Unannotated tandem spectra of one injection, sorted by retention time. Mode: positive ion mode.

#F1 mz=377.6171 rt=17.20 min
1) 335.270 11
2) 321.210 3
3) 311.112 6
4) 309.198 4
5) 308.165 8
6) 307.158 18
7) 298.184 3
8) 297.198 19
9) 294.206 14
10) 293.160 100
11) 284.200 3
12) 283.208 22
13) 279.226 11
14) 269.221 6
15) 265.130 5
16) 254.159 5
17) 253.162 26
18) 252.127 13
19) 251.132 36
20) 241.183 7
21) 239.043 3
22) 237.048 6
23) 227.077 7
24) 213.120 13
25) 211.095 9
26) 209.073 4
27) 199.058 5
28) 197.104 9
29) 195.093 11
30) 185.106 6
31) 183.111 15
32) 171.079 4
33) 157.065 6
34) 155.066 7

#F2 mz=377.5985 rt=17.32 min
1) 335.290 4
2) 333.149 3
3) 311.252 9
4) 309.242 5
5) 308.301 6
6) 307.151 10
7) 297.202 18
8) 295.175 8
9) 294.126 11
10) 293.183 100
11) 283.240 17
12) 279.167 5
13) 269.176 9
14) 265.056 4
15) 254.175 5
16) 253.129 28
17) 252.113 6
18) 251.120 40
19) 241.142 4
20) 239.031 4
21) 237.081 6
22) 227.177 6
23) 223.103 10
24) 213.059 4
25) 212.156 4
26) 211.133 6
27) 209.135 5
28) 199.077 6
29) 197.104 9
30) 195.165 6
31) 185.140 3
32) 183.109 11
33) 171.113 4
34) 157.087 3
35) 133.047 3
36) 131.027 4

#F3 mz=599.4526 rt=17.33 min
1) 597.554 17
2) 597.214 24
3) 581.481 25
4) 581.230 17
5) 580.162 14
6) 556.229 69
7) 555.238 100
8) 553.353 20
9) 537.263 33
10) 527.397 12
11) 512.180 11
12) 511.327 25
13) 493.180 16
14) 477.366 15
15) 469.333 11
16) 467.086 20
17) 449.116 14
18) 433.275 28
19) 432.286 18
20) 430.939 18
21) 430.712 14
22) 415.116 18
23) 406.228 14
24) 393.213 12
25) 379.127 16
26) 373.304 12
27) 371.153 26
28) 355.359 12
29) 349.084 23
30) 328.207 17
31) 327.042 26
32) 277.116 11
33) 273.105 13
34) 259.048 13
35) 234.928 11
36) 227.178 13

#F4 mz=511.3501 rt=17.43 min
1) 509.392 13
2) 495.321 31
3) 494.966 13
4) 494.413 13
5) 493.235 61
6) 492.222 11
7) 491.281 26
8) 472.959 10
9) 467.206 89
10) 466.362 21
11) 465.233 15
12) 451.351 11
13) 449.180 20
14) 444.320 15
15) 443.209 10
16) 441.784 12
17) 433.303 10
18) 427.910 12
19) 423.173 19
20) 413.331 12
21) 405.118 10
22) 371.087 27
23) 361.083 18
24) 343.883 12
25) 343.143 43
26) 335.241 16
27) 332.971 12
28) 327.153 80
29) 303.072 18
30) 299.183 13
31) 286.153 13
32) 285.206 13
33) 284.047 11
34) 283.118 100
35) 256.232 19
36) 195.210 10

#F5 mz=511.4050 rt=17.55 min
1) 509.164 15
2) 501.866 17
3) 495.346 15
4) 495.078 50
5) 494.439 18
6) 493.225 31
7) 489.712 18
8) 488.741 14
9) 485.116 15
10) 479.428 13
11) 476.086 16
12) 467.262 17
13) 467.129 100
14) 465.367 64
15) 449.201 15
16) 445.334 13
17) 443.197 14
18) 442.101 27
19) 439.130 17
20) 425.113 12
21) 423.150 30
22) 385.257 15
23) 379.275 13
24) 377.202 15
25) 370.930 13
26) 344.000 33
27) 343.100 34
28) 327.129 31
29) 303.047 22
30) 298.116 13
31) 283.055 56
32) 256.209 18
33) 255.116 18
34) 251.209 14
35) 191.114 28
36) 175.827 18

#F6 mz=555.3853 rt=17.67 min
1) 553.337 16
2) 550.740 20
3) 539.387 36
4) 537.323 55
5) 536.195 30
6) 535.349 38
7) 535.000 16
8) 529.086 15
9) 513.276 18
10) 512.368 21
11) 511.234 100
12) 510.116 17
13) 509.121 23
14) 508.904 13
15) 499.422 21
16) 483.332 26
17) 480.331 32
18) 467.133 26
19) 453.245 36
20) 451.376 19
21) 423.186 15
22) 386.678 18
23) 371.174 28
24) 357.176 23
25) 340.178 15
26) 334.709 16
27) 329.272 15
28) 325.241 19
29) 284.301 14
30) 283.175 19
31) 280.929 17
32) 280.254 21
33) 249.149 19
34) 243.022 16
35) 235.131 29
36) 215.083 19

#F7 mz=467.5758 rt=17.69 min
1) 464.497 19
2) 464.209 16
3) 463.762 23
4) 462.316 24
5) 461.778 38
6) 460.693 22
7) 457.803 17
8) 451.283 100
9) 449.675 21
10) 449.090 24
11) 446.241 17
12) 440.246 18
13) 425.162 35
14) 423.214 36
15) 422.673 21
16) 421.238 18
17) 421.001 24
18) 410.163 17
19) 406.067 18
20) 379.267 17
21) 343.256 20
22) 341.245 17
23) 339.151 35
24) 337.206 37
25) 327.128 23
26) 326.131 26
27) 325.147 24
28) 313.295 18
29) 301.297 20
30) 283.114 77
31) 271.250 25
32) 259.039 43
33) 243.173 17
34) 239.163 33
35) 229.029 25
36) 201.147 23

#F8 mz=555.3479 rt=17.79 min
1) 553.583 14
2) 545.116 37
3) 544.055 29
4) 539.329 39
5) 538.637 15
6) 537.712 15
7) 537.350 13
8) 537.165 27
9) 535.930 19
10) 535.449 36
11) 531.284 16
12) 511.160 100
13) 509.383 15
14) 502.459 13
15) 495.241 12
16) 493.191 13
17) 492.291 17
18) 487.336 17
19) 487.202 21
20) 449.133 21
21) 427.274 16
22) 423.227 26
23) 418.209 15
24) 407.053 16
25) 405.055 16
26) 381.084 15
27) 377.085 14
28) 362.080 20
29) 347.097 40
30) 327.188 16
31) 319.192 21
32) 312.196 20
33) 270.272 14
34) 259.053 13
35) 212.147 21
36) 161.069 21

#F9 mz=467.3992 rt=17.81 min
1) 465.872 37
2) 465.427 32
3) 465.247 32
4) 465.044 48
5) 464.875 55
6) 464.324 37
7) 464.108 65
8) 463.696 85
9) 463.311 67
10) 462.820 41
11) 461.838 61
12) 461.466 100
13) 457.987 40
14) 451.073 34
15) 447.289 47
16) 438.256 57
17) 436.149 35
18) 432.117 40
19) 423.270 43
20) 421.213 58
21) 411.741 42
22) 411.235 47
23) 367.279 39
24) 355.741 34
25) 354.962 31
26) 337.186 59
27) 336.749 28
28) 333.079 31
29) 330.026 37
30) 325.215 37
31) 313.326 41
32) 283.089 54
33) 271.116 54
34) 239.117 67
35) 229.105 36
36) 198.848 30

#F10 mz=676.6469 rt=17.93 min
1) 667.977 4
2) 658.112 5
3) 649.741 5
4) 645.359 4
5) 632.703 7
6) 631.554 13
7) 596.241 5
8) 595.298 4
9) 589.038 4
10) 565.349 5
11) 564.242 21
12) 563.228 100
13) 550.153 6
14) 549.255 44
15) 481.233 5
16) 464.224 8
17) 463.214 25
18) 450.181 5
19) 449.238 14
20) 394.317 5
21) 368.152 11
22) 355.254 4
23) 354.150 6
24) 353.372 20
25) 352.392 53
26) 351.143 10
27) 350.165 61
28) 346.363 4
29) 338.123 6
30) 337.170 15
31) 336.112 82
32) 324.337 6
33) 296.334 5
34) 252.210 5
35) 232.151 11
36) 218.066 12

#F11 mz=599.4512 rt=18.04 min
1) 597.383 18
2) 597.145 21
3) 596.884 30
4) 595.500 16
5) 589.149 12
6) 587.655 18
7) 582.088 15
8) 581.323 29
9) 581.083 18
10) 579.460 34
11) 579.158 13
12) 578.639 26
13) 577.834 12
14) 577.616 17
15) 576.887 16
16) 567.000 14
17) 566.741 26
18) 560.866 13
19) 557.212 13
20) 555.228 100
21) 538.135 14
22) 537.104 17
23) 536.522 12
24) 535.323 12
25) 519.586 21
26) 512.188 20
27) 511.204 26
28) 493.270 14
29) 467.189 42
30) 449.312 16
31) 425.365 14
32) 415.219 16
33) 340.396 16
34) 305.078 20
35) 261.022 14
36) 259.068 12

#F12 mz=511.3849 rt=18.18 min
1) 509.675 34
2) 509.117 38
3) 508.275 25
4) 508.102 20
5) 496.202 49
6) 495.153 69
7) 493.486 34
8) 493.147 23
9) 491.300 54
10) 490.294 21
11) 489.840 31
12) 489.399 18
13) 486.086 19
14) 483.300 26
15) 482.134 23
16) 469.932 24
17) 469.100 23
18) 468.189 49
19) 467.217 100
20) 459.549 38
21) 459.084 25
22) 453.165 33
23) 451.772 20
24) 450.092 21
25) 448.245 25
26) 434.491 24
27) 431.334 18
28) 412.119 19
29) 411.022 21
30) 405.075 36
31) 383.147 18
32) 377.316 23
33) 338.324 22
34) 331.169 21
35) 327.144 60
36) 282.964 27

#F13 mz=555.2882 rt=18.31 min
1) 542.928 15
2) 539.757 27
3) 539.407 14
4) 539.025 9
5) 538.711 15
6) 538.356 13
7) 537.201 15
8) 536.526 13
9) 536.077 20
10) 535.576 14
11) 535.096 19
12) 534.368 33
13) 531.889 22
14) 529.669 12
15) 526.410 13
16) 526.013 17
17) 515.060 16
18) 511.223 100
19) 509.361 10
20) 509.003 14
21) 507.111 10
22) 496.967 11
23) 496.148 19
24) 494.836 10
25) 493.273 12
26) 493.093 11
27) 473.234 20
28) 471.866 19
29) 470.178 11
30) 468.230 28
31) 467.170 36
32) 458.365 10
33) 449.156 13
34) 371.116 28
35) 361.106 10
36) 263.178 10

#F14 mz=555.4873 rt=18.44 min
1) 553.752 23
2) 552.622 18
3) 546.334 42
4) 545.055 24
5) 543.207 17
6) 542.917 20
7) 538.279 21
8) 537.772 19
9) 537.123 18
10) 536.041 41
11) 532.827 17
12) 531.522 14
13) 531.116 22
14) 529.013 20
15) 524.008 21
16) 513.685 17
17) 512.680 14
18) 512.249 24
19) 511.370 17
20) 511.101 100
21) 510.214 19
22) 509.185 57
23) 507.102 32
24) 498.910 15
25) 494.282 30
26) 491.134 14
27) 479.397 18
28) 468.572 16
29) 452.991 14
30) 447.233 19
31) 435.991 15
32) 371.084 38
33) 362.894 21
34) 315.067 17
35) 281.179 15
36) 200.107 17

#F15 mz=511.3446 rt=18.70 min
1) 508.501 51
2) 503.726 35
3) 502.890 58
4) 502.577 32
5) 501.990 70
6) 501.140 45
7) 498.926 38
8) 498.078 42
9) 496.286 30
10) 495.363 46
11) 494.711 43
12) 494.245 45
13) 493.146 44
14) 492.824 44
15) 492.370 48
16) 492.156 66
17) 491.902 48
18) 491.245 45
19) 490.927 34
20) 488.323 54
21) 487.968 72
22) 487.176 70
23) 484.846 58
24) 478.241 47
25) 476.676 32
26) 471.675 38
27) 470.051 31
28) 469.662 45
29) 467.218 99
30) 465.879 40
31) 463.180 30
32) 458.486 51
33) 449.270 100
34) 444.807 30
35) 397.834 29
36) 361.335 36

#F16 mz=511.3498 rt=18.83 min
1) 509.089 29
2) 508.903 24
3) 506.242 39
4) 505.114 31
5) 504.314 27
6) 501.675 73
7) 500.807 40
8) 496.714 25
9) 495.173 30
10) 494.938 23
11) 492.909 38
12) 492.322 38
13) 491.878 53
14) 491.057 39
15) 490.524 37
16) 490.282 32
17) 489.718 45
18) 489.094 80
19) 488.587 65
20) 488.223 43
21) 486.493 24
22) 485.709 31
23) 484.862 37
24) 484.255 40
25) 477.240 38
26) 472.944 28
27) 469.738 71
28) 467.169 100
29) 466.519 58
30) 452.750 32
31) 450.142 32
32) 449.140 77
33) 425.045 27
34) 423.241 23
35) 385.038 22
36) 358.364 23

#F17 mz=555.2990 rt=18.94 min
1) 553.225 13
2) 552.799 13
3) 546.339 12
4) 536.285 35
5) 534.879 42
6) 533.697 21
7) 533.450 11
8) 530.587 13
9) 528.409 16
10) 528.200 13
11) 527.485 19
12) 523.841 14
13) 515.033 12
14) 511.290 100
15) 509.068 20
16) 500.741 14
17) 496.715 12
18) 495.155 21
19) 493.183 33
20) 492.913 33
21) 491.130 22
22) 490.775 12
23) 490.085 34
24) 487.522 13
25) 483.117 12
26) 474.959 11
27) 467.240 15
28) 460.709 17
29) 456.065 24
30) 449.197 24
31) 423.294 20
32) 405.163 12
33) 362.865 12
34) 361.835 19
35) 321.119 22
36) 268.147 13

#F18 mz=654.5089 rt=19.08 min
1) 642.491 7
2) 639.430 12
3) 638.269 4
4) 636.441 11
5) 635.458 7
6) 632.459 11
7) 628.397 8
8) 627.270 22
9) 626.335 5
10) 626.199 14
11) 625.841 6
12) 613.368 6
13) 589.709 6
14) 543.680 9
15) 542.303 11
16) 542.072 22
17) 541.353 15
18) 529.240 7
19) 528.170 7
20) 473.496 4
21) 472.061 14
22) 460.284 11
23) 442.151 7
24) 441.295 6
25) 441.081 30
26) 428.147 5
27) 427.327 15
28) 399.117 11
29) 373.241 4
30) 315.116 5
31) 300.116 4
32) 228.108 26
33) 214.062 55
34) 210.096 78
35) 197.118 19
36) 196.073 100

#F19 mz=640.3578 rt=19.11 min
1) 626.692 4
2) 623.167 4
3) 622.265 10
4) 613.210 7
5) 612.296 8
6) 597.804 3
7) 595.491 4
8) 594.188 3
9) 577.414 4
10) 576.491 3
11) 555.258 6
12) 529.366 3
13) 528.307 9
14) 527.211 19
15) 508.498 5
16) 428.344 7
17) 427.247 20
18) 314.305 3
19) 309.210 4
20) 296.085 3
21) 268.207 4
22) 214.070 52
23) 210.085 5
24) 197.021 9
25) 196.078 100
26) 185.972 6

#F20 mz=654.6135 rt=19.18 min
1) 645.553 22
2) 642.334 11
3) 636.392 6
4) 626.556 19
5) 626.055 6
6) 625.753 5
7) 619.991 15
8) 607.550 9
9) 552.710 4
10) 542.241 5
11) 541.255 41
12) 527.227 55
13) 526.491 5
14) 501.804 20
15) 500.303 7
16) 459.210 6
17) 446.679 6
18) 441.196 52
19) 428.334 4
20) 427.270 20
21) 418.272 5
22) 409.303 6
23) 342.115 6
24) 341.116 4
25) 328.213 8
26) 315.166 13
27) 314.098 10
28) 268.198 9
29) 228.093 26
30) 214.078 49
31) 211.123 14
32) 210.139 100
33) 200.150 14
34) 197.021 7
35) 196.108 36
36) 187.085 6

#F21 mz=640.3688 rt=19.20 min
1) 623.509 5
2) 623.227 7
3) 622.286 39
4) 621.147 4
5) 613.085 5
6) 612.062 17
7) 601.381 9
8) 599.263 6
9) 595.525 3
10) 580.553 4
11) 570.324 5
12) 568.366 11
13) 566.490 7
14) 528.243 13
15) 527.627 6
16) 527.243 38
17) 526.897 4
18) 502.897 6
19) 500.303 3
20) 499.211 7
21) 429.272 4
22) 427.203 14
23) 425.366 8
24) 414.835 5
25) 414.211 5
26) 399.212 3
27) 398.835 6
28) 315.040 12
29) 314.114 9
30) 268.116 4
31) 232.123 6
32) 215.055 8
33) 214.158 53
34) 210.038 8
35) 196.093 100
36) 186.160 8

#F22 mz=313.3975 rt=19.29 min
1) 307.147 49
2) 296.215 77
3) 295.772 43
4) 293.856 35
5) 291.988 86
6) 286.779 31
7) 284.910 20
8) 275.118 14
9) 268.209 28
10) 267.049 45
11) 257.224 47
12) 253.772 31
13) 251.877 35
14) 239.272 25
15) 238.113 15
16) 236.248 31
17) 227.116 98
18) 221.178 17
19) 219.116 16
20) 191.929 45
21) 190.021 16
22) 186.116 36
23) 178.052 19
24) 177.053 22
25) 151.053 26
26) 145.019 19
27) 139.159 29
28) 131.143 58
29) 123.089 88
30) 109.134 100

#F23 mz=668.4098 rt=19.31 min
1) 658.834 11
2) 654.428 11
3) 650.522 6
4) 640.186 18
5) 639.595 4
6) 631.141 9
7) 630.931 6
8) 627.403 4
9) 627.122 4
10) 624.710 5
11) 623.178 7
12) 617.305 5
13) 611.147 7
14) 609.055 5
15) 580.022 5
16) 579.303 17
17) 567.772 6
18) 555.374 20
19) 555.147 23
20) 542.302 10
21) 541.257 23
22) 523.334 9
23) 460.085 10
24) 441.265 14
25) 415.334 4
26) 329.272 6
27) 296.178 7
28) 228.170 20
29) 214.172 8
30) 214.015 14
31) 211.164 11
32) 210.113 100
33) 201.053 4
34) 200.085 4
35) 196.241 4
36) 196.072 12

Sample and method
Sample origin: Fungi
Instrument: amaZon X
Preparation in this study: Crude extracts of fungal strains in pure culture analysed by UPLC-ESI-MS/MS on an amaZon X ion trap.
Study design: Crude extracts of many fungal strains isolated from plant root endosphere were profiled by UPLC-ESI-MS/MS for chemotaxonomy. Each run is a different strain in pure culture.
Setting: root endosphere isolate
Method: UPLC-ESI-MS/MS, amaZon X
Material: crude extract of pure fungal culture
Study: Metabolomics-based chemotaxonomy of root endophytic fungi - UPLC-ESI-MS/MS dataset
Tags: Endophytes, Fungi
